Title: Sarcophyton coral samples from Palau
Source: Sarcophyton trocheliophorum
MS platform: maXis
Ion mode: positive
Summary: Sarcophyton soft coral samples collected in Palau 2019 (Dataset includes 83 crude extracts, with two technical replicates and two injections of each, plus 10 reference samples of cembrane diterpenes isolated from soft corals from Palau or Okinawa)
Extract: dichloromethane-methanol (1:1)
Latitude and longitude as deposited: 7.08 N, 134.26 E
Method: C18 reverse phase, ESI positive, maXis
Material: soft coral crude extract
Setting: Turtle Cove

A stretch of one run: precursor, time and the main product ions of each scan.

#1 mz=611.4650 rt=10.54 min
107.0532/1 109.0696/2 121.0722/4 133.0723/2 135.0883/2 147.0900/3 149.1089/1 159.0918/2 173.1116/1 175.1241/2 187.1261/1 237.0954/2 265.1669/2 296.3212/2 309.2107/2 310.3039/2 325.1956/1 327.2142/3 352.3839/3 353.1965/5 355.2130/21 356.2207/4 357.2282/4 358.2319/1 359.2201/1 541.4335/1 545.4510/2 546.4499/2 553.4553/1 593.4553/2 608.4808/5 608.6652/7 609.3502/2 609.4817/24 609.6741/4 611.4661/100

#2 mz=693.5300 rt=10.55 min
125.0300/2 243.2072/2 317.1579/2 330.2673/2 369.2001/2 411.2640/2 435.2886/2 439.2690/2 441.2977/2 560.5035/11 561.4990/2 609.4769/2 613.4661/2 625.4865/3 627.4893/5 628.4974/2 631.4647/2 647.4656/3 690.5274/7 691.3134/2 691.4445/7 691.5002/9 691.5382/9 691.7957/2 693.5300/100

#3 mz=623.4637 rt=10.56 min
84.9939/3 99.0118/3 133.0721/2 147.0925/2 159.0918/2 173.1095/2 289.9286/2 297.1917/3 309.2071/3 331.9380/3 341.2021/3 351.9483/2 367.2138/7 368.2173/2 369.2298/3 393.9600/6 413.9735/3 415.9666/4 455.9860/6 457.9797/2 475.9867/7 477.9854/11 540.0035/31 541.0005/2 558.0126/10 560.4980/3 563.4487/2 564.4479/2 565.4509/3 606.6154/2 620.4555/3 620.5303/6 621.4528/5 621.5309/4 623.4655/100

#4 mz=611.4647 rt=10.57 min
95.0517/1 121.0712/1 133.0741/1 145.0709/1 147.0892/1 161.1090/1 173.1058/1 181.0987/1 209.0967/3 213.1462/1 237.0965/2 238.0967/1 247.1544/1 265.1643/2 269.2097/1 296.3208/1 297.3190/1 310.3002/1 325.2014/2 326.2068/1 327.2145/1 352.3894/1 353.2020/1 355.2142/23 356.2177/5 357.2253/3 359.2128/1 517.4594/1 545.4560/2 546.4511/1 563.4685/1 608.4713/2 608.6686/2 609.4842/27 609.6708/2 611.4634/100

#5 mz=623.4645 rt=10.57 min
99.0118/4 147.0902/2 173.1072/1 177.1427/1 297.1896/2 307.1877/1 309.2043/2 331.9449/3 339.1852/2 341.1985/2 343.2117/1 351.9501/1 367.2137/2 369.2270/2 370.2332/1 391.9746/1 393.9618/5 413.9702/3 415.9708/4 455.9818/5 457.9765/2 475.9913/3 477.9847/9 540.0046/21 541.0037/3 558.0143/6 560.5045/7 563.4482/2 564.4485/2 565.4598/3 566.4774/1 620.4946/2 620.5358/4 621.4614/2 621.5415/2 623.4655/100

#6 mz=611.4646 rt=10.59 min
93.0361/1 107.0540/4 119.0565/2 135.0896/2 147.0909/3 159.0928/2 173.1080/3 185.1095/3 197.1118/2 201.1425/1 209.0979/1 211.1277/1 213.1441/2 267.1964/4 285.2095/1 296.3188/2 310.3031/2 324.1874/1 325.2019/20 326.2044/3 327.2182/2 328.2487/1 340.3115/2 352.3884/2 353.1959/4 355.2151/21 356.2126/7 357.2316/6 359.2175/1 541.4081/1 608.4738/8 608.6661/6 609.3946/1 609.4847/42 609.6727/3 611.4642/100

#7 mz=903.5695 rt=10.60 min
341.1996/2 493.2492/2 503.2414/12 504.2490/4 520.2429/2 521.2497/8 522.2532/2 537.2477/16 538.2545/35 539.2619/11 540.2688/2 547.2299/2 565.2424/28 566.2485/11 567.2476/3 579.2617/2 581.2706/11 582.2747/4 606.2485/4 607.2535/16 608.2561/6 609.2664/2 624.2558/7 625.2642/100 626.2706/42 627.2724/10 628.2404/2 628.2712/2 816.5640/2 885.5552/28 886.5601/16 887.5627/6 888.5600/1 899.6604/2 900.6634/2 903.5685/100

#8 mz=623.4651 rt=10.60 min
84.9929/4 99.0113/5 177.1383/2 206.9482/2 238.0913/2 274.9137/1 287.9332/2 289.9305/2 311.9300/2 331.9450/3 351.9490/2 353.9460/1 363.2819/2 367.2186/2 369.2324/4 371.2417/2 393.9620/6 413.9698/5 415.9671/4 455.9808/7 475.9889/9 477.9822/9 478.9926/2 540.0026/32 541.0085/3 558.0148/14 559.0140/3 563.4417/5 564.4492/3 565.4570/2 619.9604/2 620.4633/2 620.5359/5 621.4808/4 623.4649/100

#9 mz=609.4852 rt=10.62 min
93.0353/4 95.0518/2 107.0538/11 108.0599/2 119.0559/3 133.0740/4 134.0775/3 145.0748/4 147.0905/6 151.0871/3 159.0912/5 160.0949/3 161.1067/3 171.0941/3 173.1097/4 174.1154/3 177.0663/2 183.0948/3 187.1243/3 191.1229/4 209.1337/2 211.1314/3 225.1450/3 267.1949/6 268.1971/3 285.2106/2 325.2019/100 326.2053/22 340.3114/2 357.2326/4 538.4293/11 539.4350/3 568.5051/2 575.4344/2 607.4697/53 609.4839/67

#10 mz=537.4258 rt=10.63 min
107.0532/1 108.0584/1 113.0644/1 121.0714/2 123.0893/1 133.0732/2 147.0907/1 149.1105/1 227.1694/1 252.2508/1 256.2475/2 262.2344/2 264.2524/12 265.2518/1 279.1772/2 279.2711/1 281.2750/1 282.2626/8 283.2446/1 284.2807/2 285.1673/1 300.3168/3 307.1909/1 309.2089/2 311.2819/1 319.7938/1 426.7885/1 535.2753/1 535.3212/2 535.4305/2 535.5164/2 537.4260/100

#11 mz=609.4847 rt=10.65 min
93.0349/3 95.0523/2 105.0382/2 107.0536/9 108.0587/2 119.0561/3 121.0697/3 133.0725/5 135.0902/3 145.0714/2 147.0902/6 151.0861/2 157.0749/1 159.0910/5 161.1064/3 173.1081/3 175.1259/2 187.1257/2 191.1184/2 197.1107/3 199.1267/2 209.1338/2 211.1276/4 225.1434/2 267.1932/4 284.2269/2 285.2079/2 307.1887/2 325.2017/100 326.2057/19 327.2133/2 357.2314/3 538.4284/10 539.4260/3 607.4691/17 609.4833/52

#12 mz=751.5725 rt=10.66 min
147.0903/1 347.2135/1 361.2626/2 362.2662/1 392.2834/1 469.3162/2 470.3137/1 537.4272/1 684.5542/1 748.5699/1 749.5787/1 751.5729/100

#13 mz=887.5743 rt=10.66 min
503.2466/1 515.2379/2 531.2383/10 532.2391/4 536.2400/2 548.2364/4 549.2460/9 550.2480/5 551.2626/1 559.2318/7 560.2358/5 561.2386/1 577.2477/2 590.2507/2 591.2598/100 592.2620/40 593.2653/6 594.2666/1 608.2618/22 609.2697/81 610.2749/33 611.2786/5 612.2841/2 869.5637/10 870.5638/5 871.5599/3 884.6274/6 885.6333/6 887.5744/48

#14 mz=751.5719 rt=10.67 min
347.2106/1 361.2637/1 469.3076/2 470.3087/1 749.5764/1 751.5724/100

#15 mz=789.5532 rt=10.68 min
189.0713/1 193.0626/1 194.9795/1 205.0640/1 207.0808/1 233.0634/3 235.0787/3 249.0947/1 251.0787/1 261.0572/3 279.0715/13 280.0779/2 281.0781/1 297.0836/8 298.0857/2 305.1559/1 353.1465/2 505.2700/1 563.4419/1 565.2986/1 617.4014/5 618.3995/1 673.4606/1 674.4596/1 675.4568/1 677.4216/5 678.4216/2 679.4304/1 729.5281/10 730.5364/4 731.5407/1 786.0521/1 786.5880/16 787.5194/1 787.5974/10 789.5512/100

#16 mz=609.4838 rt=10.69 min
282.2636/1 312.2771/1 323.1835/2 325.2010/12 326.2060/3 350.2322/1 353.1984/1 538.4254/1 606.4716/2 607.4684/100 609.4810/19

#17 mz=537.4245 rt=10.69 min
107.0567/7 133.0679/6 187.1244/6 223.0408/6 264.2521/38 265.2460/6 267.2516/7 269.2086/13 279.1758/10 280.1850/13 282.2662/33 300.3127/22 309.2027/11 311.2899/6 534.4806/8 535.4337/46 537.4259/100

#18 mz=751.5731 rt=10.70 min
347.2076/1 361.2618/2 392.2802/1 469.3091/2 470.3162/1 748.5706/1 749.5639/1 751.5721/100

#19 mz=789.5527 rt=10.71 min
184.0504/1 189.0668/1 194.9823/1 205.0702/1 207.0805/3 217.0701/1 233.0666/2 235.0814/1 251.0746/2 261.0610/2 279.0724/12 280.0749/2 281.0851/1 297.0841/8 298.0880/1 305.1617/1 353.1515/1 505.2801/2 563.4410/1 617.4024/3 618.4055/2 619.4036/1 674.4634/2 675.4686/1 677.4224/5 678.4417/1 679.4408/1 729.5287/9 730.5332/6 731.5317/2 785.5897/1 786.0565/1 786.5883/13 787.0415/1 787.5921/9 789.5526/100

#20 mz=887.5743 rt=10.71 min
374.1500/1 503.2401/1 504.2537/1 515.2384/2 531.2336/8 532.2382/3 536.2385/1 548.2391/3 549.2437/8 550.2491/3 558.2290/1 559.2352/7 560.2373/2 590.2515/3 591.2588/100 592.2625/36 593.2617/10 594.2679/1 608.2645/12 609.2700/44 610.2743/21 611.2723/4 612.2686/1 819.6183/2 824.6043/2 869.5656/9 870.5624/6 871.5677/3 884.6284/15 885.6322/11 887.5736/21

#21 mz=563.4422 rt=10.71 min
95.0506/1 107.0527/2 119.0562/2 123.0870/2 133.0721/2 136.9909/2 143.0637/1 149.1088/1 159.0928/1 163.0907/2 178.1062/2 182.0566/12 196.0711/4 226.9347/2 259.1897/1 264.2169/2 282.2617/2 307.1913/3 309.2036/4 310.2931/3 560.4683/3 560.5217/10 561.3922/2 561.4466/3 561.4858/3 561.5264/2 563.4417/100

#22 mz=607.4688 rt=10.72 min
107.0550/1 125.0697/1 135.0874/1 149.1079/1 159.0934/1 161.1127/1 187.1235/1 199.1275/1 203.0096/1 209.0990/1 227.1575/1 237.0959/1 241.1838/1 282.2655/1 284.2289/1 296.3143/1 301.2005/1 323.1859/3 324.1947/1 325.2014/11 326.2074/2 327.2129/1 349.2086/2 350.2436/1 351.2148/1 355.2173/2 537.4294/3 545.4903/1 591.6680/1 604.3264/1 604.4015/1 604.4577/2 604.5148/1 605.3814/1 605.4741/5 607.4691/100

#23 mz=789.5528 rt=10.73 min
165.0627/1 205.0645/1 207.0805/2 208.0855/1 217.0642/1 233.0650/5 235.0792/3 251.0757/4 261.0597/5 279.0722/22 280.0757/3 289.1242/1 297.0834/17 298.0877/2 317.1598/1 323.2108/1 353.1473/3 505.2682/2 506.2873/1 563.4658/2 617.3994/6 618.4063/2 619.4127/1 673.4612/1 674.4601/2 675.4699/1 677.4227/5 678.4294/2 679.4458/1 729.5329/12 730.5318/5 731.5356/5 785.5755/1 786.5898/14 787.5923/11 789.5533/100

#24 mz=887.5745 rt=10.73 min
516.2480/1 531.2360/10 532.2378/4 533.2411/1 536.2356/2 548.2400/3 549.2484/8 550.2495/3 558.2202/1 559.2312/7 560.2321/3 575.2615/1 576.2541/1 590.2529/2 591.2595/100 592.2642/44 593.2653/9 608.2619/15 609.2704/43 610.2724/21 611.2794/4 824.6165/1 869.5608/10 870.5702/8 871.5686/2 884.6277/15 885.6321/9 887.5743/23

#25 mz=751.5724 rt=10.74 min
71.0113/2 97.0673/4 107.0533/2 129.0266/3 145.0749/2 147.0897/6 171.0935/2 184.0504/3 204.1598/2 308.2836/2 312.2639/2 323.1838/2 347.1748/3 347.2103/4 348.2158/2 361.2645/22 367.1949/4 375.2137/2 375.2428/3 383.3569/4 392.2833/9 404.3443/2 548.4133/2 582.4643/2 611.5485/4 685.5328/2 691.4976/4 692.4841/3 734.5378/2 748.5756/7 749.5069/3 749.5781/9 751.5724/100

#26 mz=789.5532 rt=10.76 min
147.0917/1 184.0491/1 187.0516/2 205.0665/1 206.0705/1 207.0804/1 215.0453/1 223.0800/1 233.0618/6 251.0758/5 261.0590/4 262.0612/1 269.0868/1 279.0720/37 280.0753/7 297.0827/22 298.0871/5 299.0888/1 305.1612/1 353.1469/5 505.2721/2 563.4657/2 564.4574/1 565.2924/2 617.4043/5 618.4094/1 677.4307/3 678.4631/1 729.5284/9 730.5341/6 731.5441/1 733.4856/1 785.5864/1 786.5966/4 787.5853/6 789.5528/100

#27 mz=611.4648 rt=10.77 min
119.0555/1 161.1069/1 282.2633/1 296.3161/1 325.2017/3 327.2188/1 328.2525/1 352.3833/1 354.2646/1 355.2150/27 356.2170/6 357.1949/1 357.2299/1 359.2233/1 395.2637/1 590.6638/1 608.3437/1 608.4725/3 608.6704/3 609.3344/1 609.4849/11 609.5548/1 609.6789/1 611.4648/100

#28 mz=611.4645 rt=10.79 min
161.1094/1 201.1460/1 296.3124/1 324.1923/1 325.2027/1 327.2161/1 328.2190/1 341.2080/1 355.2145/28 356.2168/7 357.2267/1 358.2309/1 359.2079/1 608.4745/1 608.5398/1 608.6694/2 609.4847/13 609.6774/1 611.4638/100

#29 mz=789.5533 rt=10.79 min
91.0199/1 177.0704/1 194.9821/1 205.0653/1 233.0622/5 234.0670/1 235.0749/1 251.0721/5 261.0622/3 279.0731/36 280.0758/8 297.0821/17 298.0842/2 353.1497/3 354.1501/2 359.2125/1 371.1732/1 409.2232/1 410.2195/1 487.3842/1 505.2707/3 563.4517/2 617.4066/2 618.4140/2 673.4697/1 677.4293/3 678.4358/2 701.5269/1 729.5304/5 730.5283/2 735.4749/1 771.5432/1 785.6129/2 786.5845/6 787.5838/7 789.5535/100

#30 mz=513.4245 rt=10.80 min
83.0119/4 88.0391/4 228.2134/8 256.2470/34 257.2481/9 274.2546/7 283.2505/44 284.2485/7 311.2834/6 356.3735/20 357.3756/9 510.5859/4 513.4230/100

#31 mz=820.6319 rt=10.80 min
104.0726/1 146.9544/1 184.0503/1 348.1313/1 635.5376/1 636.5502/1 753.5555/1 759.5330/2 760.5304/1 817.6040/1 818.6225/2 820.6322/100

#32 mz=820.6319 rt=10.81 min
132.0731/1 146.9566/1 184.0528/1 383.3535/1 753.5614/1 759.5331/1 760.5432/1 817.5893/2 818.6133/2 820.6315/100

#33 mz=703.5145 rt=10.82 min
83.0513/1 97.0668/1 159.0922/1 161.1073/1 190.1009/1 223.0469/1 229.1765/1 255.1913/1 286.1281/2 287.1328/1 304.1393/1 311.2586/1 322.1533/3 350.1487/2 409.3737/1 434.2828/1 435.2872/1 461.2428/1 462.2763/1 479.2550/3 480.2591/1 535.3149/1 591.3869/15 592.3905/6 593.3910/1 700.5319/1 701.5347/2 703.5135/100

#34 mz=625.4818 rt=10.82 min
84.9930/13 99.0113/11 144.0753/3 190.1445/2 216.0945/3 257.2295/2 271.2528/3 297.1915/4 311.2080/5 325.1965/3 341.1993/2 351.9448/2 367.2741/4 368.2697/2 369.2299/2 371.2455/15 393.9605/3 413.9726/3 415.9662/2 455.9854/3 475.9880/6 477.9844/4 540.0020/15 541.0090/2 558.0142/4 565.4689/3 567.4628/3 607.4620/3 608.4698/4 622.0286/100 622.4856/2 623.0295/26 623.3738/2 623.4539/4 623.5159/7 625.4814/39

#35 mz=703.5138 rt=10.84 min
255.1960/1 322.1525/1 350.1483/1 461.2481/1 462.2800/1 479.2564/3 480.2616/1 591.3871/15 592.3890/4 593.3935/1 701.5394/1 703.5140/100

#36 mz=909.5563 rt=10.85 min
341.2008/2 511.2492/3 513.2239/1 537.2251/24 538.2255/9 539.2300/2 555.2343/21 556.2349/8 557.2424/2 559.2328/1 569.2524/2 570.2460/1 571.2504/1 572.2354/2 573.2482/1 581.2160/13 582.2158/6 583.2090/1 587.2639/13 588.2641/8 599.2231/2 613.2427/18 614.2449/7 615.2557/2 628.2325/1 629.2276/4 630.2343/2 631.2529/100 632.2549/39 633.2604/9 634.2667/2 905.6351/1 906.6488/1 909.5547/81

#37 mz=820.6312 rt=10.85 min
128.1139/2 146.9561/2 161.1093/1 165.0668/1 177.1097/1 184.0504/2 258.1355/1 348.1349/3 383.3547/2 503.3517/1 586.5029/2 613.4220/1 624.5981/1 635.5299/2 723.5851/1 759.5395/5 760.5388/4 761.5541/2 801.5393/1 802.6132/1 817.4995/2 817.5964/7 818.6085/10 820.6317/100

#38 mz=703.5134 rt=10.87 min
286.1320/1 322.1524/1 350.1473/1 434.2831/1 461.2469/1 462.2781/1 479.2571/4 480.2664/1 591.3864/14 592.3896/6 593.3951/1 647.4414/1 700.5217/1 701.5312/2 703.5126/100

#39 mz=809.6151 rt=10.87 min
527.3511/2 528.3619/1 555.2220/1 583.2483/1 609.4889/1 806.5621/1 806.6176/1 807.6096/1 807.6568/1 809.6153/100

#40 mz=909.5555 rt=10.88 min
511.2415/3 512.2463/1 537.2236/20 538.2248/9 539.2300/2 555.2335/19 556.2358/7 557.2410/2 558.2249/1 569.2562/2 570.2535/1 571.2277/2 572.2418/2 581.2131/13 582.2169/6 583.2175/2 587.2633/13 588.2670/7 599.2241/2 600.2322/1 613.2438/14 614.2475/8 615.2458/2 629.2228/1 630.2391/1 631.2524/100 632.2563/45 633.2562/10 907.6627/1 909.5549/75
